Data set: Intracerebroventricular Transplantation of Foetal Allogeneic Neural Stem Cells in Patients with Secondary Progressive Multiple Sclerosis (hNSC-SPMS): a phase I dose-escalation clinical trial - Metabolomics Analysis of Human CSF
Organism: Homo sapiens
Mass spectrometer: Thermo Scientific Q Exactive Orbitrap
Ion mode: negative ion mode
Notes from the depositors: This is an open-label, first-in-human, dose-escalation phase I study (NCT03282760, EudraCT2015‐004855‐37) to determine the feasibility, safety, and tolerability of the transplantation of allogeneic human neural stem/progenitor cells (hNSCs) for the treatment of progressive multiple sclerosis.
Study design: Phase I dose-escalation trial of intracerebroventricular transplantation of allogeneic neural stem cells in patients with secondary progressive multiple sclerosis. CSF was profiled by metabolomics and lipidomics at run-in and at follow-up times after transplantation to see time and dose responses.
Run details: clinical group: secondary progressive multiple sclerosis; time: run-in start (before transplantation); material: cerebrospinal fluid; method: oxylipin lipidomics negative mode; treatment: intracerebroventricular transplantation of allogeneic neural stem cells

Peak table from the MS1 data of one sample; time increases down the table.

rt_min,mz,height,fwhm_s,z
3.95,311.1863,2.1e4,2,-
3.95,595.0083,2.1e4,2,-
3.95,370.3174,2.0e4,4,-
3.95,271.1916,1.3e5,3,1
3.95,266.1035,1.0e5,2,-
3.95,222.6789,6.2e4,3,-
3.95,249.9780,3.3e4,9,-
3.95,238.6723,3.1e4,6,-
3.95,127.0378,2.3e4,6,-
3.95,357.2286,2.2e4,2,-
3.96,358.9933,3.7e4,5,-
3.96,507.2234,2.9e4,2,-
3.97,571.1656,5.9e4,2,-
3.97,307.1905,5.8e4,3,-
3.97,391.2702,4.8e4,8,-
3.98,269.2123,1.6e5,27,1
3.98,291.0160,1.6e5,2,-
3.98,233.0280,1.1e5,2,-
3.98,320.1901,8.5e4,3,1
3.98,421.0301,8.0e4,3,1
3.98,376.0243,5.6e4,4,-
3.98,411.0011,2.5e4,2,-
3.98,292.0149,2.2e4,2,-
3.98,317.1065,2.3e4,3,-
3.99,285.2072,2.3e5,3,1
3.99,239.4448,3.4e4,9,-
4.00,238.6771,2.0e4,2,-
4.02,345.0682,1.3e5,2,-
4.02,447.3115,8.5e4,2,-
4.02,501.0514,6.0e4,2,-
4.02,257.2123,3.9e4,9,-
4.02,301.0231,2.6e5,2,-
4.02,687.3179,1.1e5,4,1
4.02,367.0141,5.0e4,3,-
4.02,383.0510,4.1e4,4,-
4.02,229.1804,3.8e4,3,-
4.03,316.0575,3.0e5,2,-
4.03,224.0314,2.7e5,2,-
4.03,239.0229,1.4e5,2,-
4.03,240.0636,1.3e5,4,-
4.03,416.0016,1.3e5,3,1
4.03,302.9847,9.8e4,3,-
4.03,226.0065,9.4e4,3,-
4.03,413.0027,8.6e4,4,-
4.03,264.9835,7.2e4,2,-
4.03,493.0689,5.5e4,3,-
4.03,227.0040,5.4e4,3,-
4.03,353.0492,3.9e4,2,-
4.03,455.9689,3.5e4,2,-
4.03,433.0116,3.5e4,3,-
4.03,239.1651,3.1e4,3,-
4.03,454.0066,2.8e4,2,-
4.03,127.0382,2.7e4,6,-
4.03,341.1784,2.6e4,2,-
4.03,301.0408,3.0e5,2,-
4.03,317.0543,1.8e5,2,1
4.03,133.0678,1.8e5,2,-
4.03,282.9945,1.2e5,3,-
4.03,680.0761,1.2e5,2,1
4.03,138.0259,1.1e5,3,-
4.03,314.4897,7.2e4,2,-
4.03,458.0010,6.2e4,4,-
4.03,226.9865,6.0e4,2,-
4.03,333.1384,5.5e4,4,-
4.03,284.9743,5.2e4,5,-
4.03,151.0784,4.0e4,2,-
4.03,456.9677,3.7e4,3,-
4.03,360.9736,3.7e4,3,-
4.03,403.0483,3.6e4,2,-
4.03,455.9855,3.3e4,3,-
4.03,225.1111,3.2e4,3,-
4.03,448.3150,3.1e4,4,-
4.03,335.1169,2.9e4,7,-
4.03,415.0030,2.7e4,4,-
4.03,179.0738,2.2e4,3,-
4.04,297.5819,2.9e5,3,1
4.04,312.4962,2.6e5,2,-
4.04,558.0168,1.8e5,3,1
4.04,381.0535,1.7e5,3,1
4.04,296.5088,1.5e5,2,-
4.04,451.0225,1.4e5,2,1
4.04,313.4942,8.3e4,2,-
4.04,159.0084,8.3e4,3,-
4.04,343.0527,6.3e4,3,-
4.04,277.1444,5.5e4,2,-
4.04,281.0162,3.6e4,2,-
4.04,295.1372,3.5e4,5,-
4.04,283.9941,3.2e4,2,-
4.04,287.2224,2.9e4,6,-
4.04,579.9990,2.8e4,4,-
4.04,153.0576,2.8e4,2,-
4.04,423.1929,2.7e4,7,-
4.04,379.2688,2.3e4,22,-
4.04,156.0656,2.2e4,11,-
4.04,280.9895,2.2e4,10,-
4.04,184.0971,2.0e4,13,-
4.04,312.5059,2.1e5,2,-
4.04,296.5178,1.2e5,2,-
4.04,435.2958,7.5e4,2,-
4.04,458.9681,4.6e4,2,-
4.04,222.6835,3.9e4,5,-
4.04,525.0412,3.5e4,3,-
4.04,403.1102,2.9e4,5,-
4.04,173.0297,2.1e4,44,-
4.05,378.2763,4.3e4,28,-
4.05,152.0707,2.1e4,8,-
4.05,148.9177,2.0e4,9,-
4.06,391.2850,2.8e4,2,-
4.06,212.1287,2.0e4,20,-
4.06,259.1187,2.6e4,2,-
4.06,127.0376,2.4e4,8,-
4.07,495.0488,3.0e5,2,1
4.07,449.0432,1.8e5,2,-
4.07,485.0196,3.6e4,2,-
4.07,487.0172,2.6e4,2,-
4.07,283.1377,3.4e4,4,-
4.07,385.0814,2.9e4,3,-
4.07,393.1045,2.6e4,3,-
4.07,541.0363,2.1e4,2,-
4.09,389.2549,2.0e4,6,-
4.09,571.1118,3.1e4,17,-
4.09,157.0496,2.0e4,20,-
4.10,215.1648,9.1e4,4,1
4.10,277.1809,8.8e4,2,-
4.10,371.2440,7.2e4,2,-
4.10,315.1810,5.0e4,3,-
4.10,312.4979,3.0e4,2,-
4.10,209.0123,5.4e4,2,-
4.10,239.1649,2.1e4,3,-
4.11,419.0509,1.5e5,2,1
4.11,569.1714,9.1e4,2,1
4.11,365.0346,2.1e4,5,-
4.12,301.0232,3.0e5,4,-
4.12,374.0452,1.4e5,3,-
4.12,425.0534,1.1e5,4,1
4.12,375.0417,9.2e4,3,1
4.12,315.0216,8.9e4,4,-
4.12,247.1701,8.8e4,2,1
4.12,367.0140,4.8e4,3,-
4.12,302.0222,4.1e4,3,-
4.12,134.0460,2.0e4,19,-
4.12,431.0327,2.5e5,4,1
4.12,285.2072,1.6e5,3,1
4.12,747.3756,8.0e4,4,1
4.12,329.0735,5.7e4,2,-
4.12,307.1894,3.1e4,2,-
4.12,422.3277,2.6e4,2,-
4.12,309.2071,2.4e4,3,-
4.12,333.2076,2.3e4,2,-
4.13,391.2855,7.1e4,2,1
4.13,525.0413,5.7e4,2,1
4.13,303.9886,3.3e4,20,-
4.13,447.3114,2.4e4,4,-
4.14,229.1805,3.6e4,4,-
4.14,434.9908,2.3e4,4,-
4.14,431.3175,3.4e4,3,1
4.14,127.0375,2.6e4,17,-
4.14,222.6837,2.6e4,5,-
4.15,393.1510,7.9e4,2,1
4.15,315.1344,3.7e4,2,-
4.15,300.2181,3.2e4,4,-
4.15,405.1067,2.5e4,2,-
4.15,487.2597,2.4e4,2,-
4.15,317.1064,2.3e4,5,-
4.15,387.1339,2.3e4,2,-
4.16,475.3065,1.9e5,2,1
4.16,497.2887,1.3e5,2,1
4.16,277.1445,9.2e4,2,-
4.16,311.0630,4.7e4,6,-
4.16,465.2776,3.9e4,2,-
4.16,575.0699,2.3e4,2,-
4.17,387.2390,6.8e4,2,1
4.17,499.0721,2.6e4,2,-
4.18,503.0308,3.1e5,2,1
4.18,304.9644,2.1e5,2,-
4.18,423.0095,2.0e5,2,1
4.18,232.9244,9.9e4,2,-
4.18,495.0490,8.3e4,2,1
4.18,557.0855,6.8e4,2,1
4.18,627.0369,5.7e4,2,1
4.18,274.9719,4.4e4,2,-
4.18,434.9625,4.0e4,2,-
4.18,305.9634,3.9e4,2,-
4.18,517.0314,2.8e4,2,-
4.18,581.0476,2.4e4,2,-
4.18,467.0536,2.4e4,2,-
4.18,453.0374,2.3e4,2,-
4.18,380.9970,2.3e4,2,-
4.18,512.9785,5.4e4,2,1
4.18,350.9698,5.4e4,2,-
4.18,347.0114,4.0e4,2,-
4.18,507.0288,3.5e4,4,1
4.18,284.9743,3.5e4,2,-
4.18,313.1815,3.1e4,2,-
4.18,530.0496,2.8e4,2,-
4.20,375.1460,3.4e4,2,-
4.20,199.1697,3.1e4,3,-
4.20,385.3076,2.5e4,3,-
4.20,197.0926,2.1e4,20,-
4.20,249.9781,3.3e4,20,-
